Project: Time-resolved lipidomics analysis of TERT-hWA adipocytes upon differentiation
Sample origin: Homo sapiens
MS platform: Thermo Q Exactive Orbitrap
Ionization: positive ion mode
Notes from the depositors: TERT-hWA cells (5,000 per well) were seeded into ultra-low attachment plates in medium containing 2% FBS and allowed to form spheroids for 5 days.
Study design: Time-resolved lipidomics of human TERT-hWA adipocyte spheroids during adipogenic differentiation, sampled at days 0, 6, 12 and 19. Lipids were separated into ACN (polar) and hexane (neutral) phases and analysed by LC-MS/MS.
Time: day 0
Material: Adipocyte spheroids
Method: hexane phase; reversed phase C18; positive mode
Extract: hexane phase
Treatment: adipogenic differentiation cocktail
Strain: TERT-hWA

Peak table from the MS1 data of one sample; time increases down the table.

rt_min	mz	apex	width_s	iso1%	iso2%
11.58	541.403	1.7e5	13	-	-
11.58	548.505	1.6e5	16	37	-
11.58	252.217	5.3e4	426	-	-
11.58	450.322	3.6e4	29	-	-
11.62	738.625	9.0e4	19	-	-
11.62	546.489	7.1e4	37	-	-
11.62	643.492	6.6e4	13	-	-
11.62	375.067	3.6e4	32	-	-
11.62	300.254	3.4e4	11	-	-
11.62	335.175	3.2e4	43	-	-
11.62	286.274	3.0e4	19	-	-
11.67	529.462	5.2e4	24	-	-
11.67	422.385	2.9e4	16	-	-
11.71	908.239	6.9e4	11	83	-
11.71	569.455	6.8e4	13	-	-
11.71	373.140	4.5e4	112	-	-
11.76	639.497	1.7e5	13	-	-
11.76	737.455	1.3e5	13	-	-
11.76	662.573	1.1e5	11	-	-
11.76	753.428	6.8e4	13	-	-
11.76	359.254	4.7e4	120	-	-
11.80	822.604	9.4e4	11	57	-
11.80	352.233	4.3e4	53	-	-
11.80	284.994	3.4e4	27	-	-
11.80	763.556	3.2e4	37	-	-
11.85	799.528	2.0e5	11	58	-
11.85	794.573	1.3e5	13	68	-
11.85	409.373	5.9e4	123	-	-
11.85	666.531	5.8e4	16	-	-
11.85	455.314	4.1e4	45	-	-
11.85	888.766	3.7e4	59	-	-
11.89	596.610	7.2e4	16	-	-
11.89	393.288	4.6e4	24	-	-
11.89	276.217	3.6e4	72	-	-
11.89	625.850	3.3e4	37	-	-
11.94	568.578	1.7e5	16	41	-
11.94	610.625	1.5e5	16	44	-
11.94	1096.046	1.2e5	11	-	-
11.94	703.473	8.3e4	13	-	-
11.94	537.494	7.3e4	16	-	-
11.94	304.212	4.4e4	123	-	-
11.94	674.776	4.1e4	56	-	-
11.94	631.810	3.7e4	35	-	-
11.98	651.439	9.1e4	11	-	-
11.98	532.531	7.3e4	24	-	-
11.98	674.514	7.2e4	11	-	-
11.98	626.216	6.3e4	88	-	-
11.98	253.142	5.2e4	123	-	-
11.98	339.142	5.2e4	120	-	-
11.98	776.807	4.7e4	118	-	-
11.98	830.808	4.4e4	62	-	-
11.98	265.142	4.0e4	96	-	-
11.98	954.757	4.0e4	102	-	-
11.98	399.309	3.5e4	40	-	-
11.98	444.287	3.4e4	43	-	-
12.02	712.235	1.0e5	13	-	-
12.02	376.060	9.2e4	373	-	-
12.02	646.483	7.5e4	11	-	-
12.02	698.792	4.8e4	104	-	-
12.02	606.788	4.4e4	123	-	-
12.02	415.186	4.3e4	126	-	-
12.02	421.889	4.1e4	110	-	-
12.02	278.269	4.1e4	120	-	-
12.02	297.169	3.9e4	83	-	-
12.02	563.822	3.9e4	59	-	-
12.07	665.513	9.5e4	19	-	-
12.07	646.521	8.8e4	11	-	-
12.07	442.302	6.2e4	126	-	-
12.07	560.421	4.8e4	11	-	-
12.07	1032.773	3.8e4	11	-	-
12.07	399.250	3.7e4	48	-	-
12.07	300.254	3.2e4	16	-	-
12.11	1148.327	1.0e5	11	-	-
12.11	297.131	3.6e4	46	-	-
12.11	320.244	3.5e4	56	-	-
12.16	408.231	1.2e5	370	-	-
12.16	474.489	7.4e4	19	-	-
12.16	574.484	6.1e4	11	-	-
12.16	284.186	3.9e4	48	-	-
12.16	280.838	3.7e4	22	-	-
12.16	309.284	3.7e4	32	-	-
12.20	1117.748	1.0e5	13	100	-
12.20	563.466	7.4e4	16	-	-
12.20	299.258	3.3e4	19	-	-
12.20	627.216	3.3e4	16	-	-
12.25	715.473	2.0e5	16	67	-
12.29	352.103	5.1e4	120	-	-
12.29	322.295	3.4e4	64	-	-
12.34	641.513	2.0e5	16	38	-
12.34	636.557	1.6e5	16	47	-
12.34	534.489	1.3e5	11	-	-
12.34	555.418	6.7e4	11	-	-
12.34	325.163	5.5e4	123	-	-
12.34	257.137	4.7e4	123	-	-
12.34	319.285	3.9e4	27	-	-
12.34	286.274	3.4e4	30	-	-
12.38	490.402	7.0e4	11	-	-
12.38	589.481	6.8e4	27	-	-
12.38	549.430	5.7e4	13	-	-
12.38	294.264	3.3e4	27	-	-
